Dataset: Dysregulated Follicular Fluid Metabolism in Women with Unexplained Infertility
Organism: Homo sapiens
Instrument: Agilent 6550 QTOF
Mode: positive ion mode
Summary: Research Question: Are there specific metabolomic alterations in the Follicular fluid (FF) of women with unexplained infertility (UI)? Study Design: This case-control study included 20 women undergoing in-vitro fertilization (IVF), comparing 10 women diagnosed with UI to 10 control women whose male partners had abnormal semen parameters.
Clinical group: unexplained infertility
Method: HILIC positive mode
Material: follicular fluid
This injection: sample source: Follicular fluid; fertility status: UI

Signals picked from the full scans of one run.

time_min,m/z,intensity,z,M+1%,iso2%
0.35,303.136,1.1e3,-,-,-
0.35,768.533,9.5e2,-,-,-
0.35,972.284,8.7e2,-,-,-
0.40,370.737,1.1e3,-,-,-
0.40,538.393,1.0e3,-,-,-
0.40,778.583,9.1e2,-,-,-
0.42,255.135,1.4e3,-,-,-
0.47,333.180,1.8e3,-,-,-
0.47,200.236,1.0e3,-,-,-
0.47,662.525,1.0e3,-,-,-
0.47,638.616,9.4e2,-,-,-
0.47,700.722,9.3e2,-,-,-
0.54,508.619,1.2e3,-,-,-
0.54,335.183,1.1e3,-,-,-
0.54,172.151,1.1e3,-,-,-
0.54,668.516,9.2e2,-,-,-
0.54,974.282,9.1e2,-,-,-
0.59,349.181,1.4e3,-,-,-
0.59,153.064,1.3e3,-,-,-
0.59,335.178,1.2e3,-,-,-
0.59,351.202,9.7e2,-,-,-
0.59,611.360,9.4e2,-,-,-
0.63,321.162,1.3e3,-,-,-
0.65,330.333,1.1e3,-,-,-
0.65,610.559,1.0e3,-,-,-
0.65,318.098,9.9e2,-,-,-
0.65,416.211,9.9e2,-,-,-
0.65,135.089,9.3e2,-,-,-
0.72,213.165,1.1e3,-,-,-
0.72,284.130,1.0e3,-,-,-
0.78,109.051,1.2e3,-,-,-
0.78,564.355,1.0e3,-,-,-
0.78,452.249,1.0e3,-,-,-
0.78,626.532,9.1e2,-,-,-
0.78,776.522,8.8e2,-,-,-
0.78,490.265,8.5e2,-,-,-
0.79,152.069,1.4e3,-,-,-
0.79,394.209,9.8e2,-,-,-
0.81,295.018,1.1e3,-,-,-
0.81,464.249,1.1e3,-,-,-
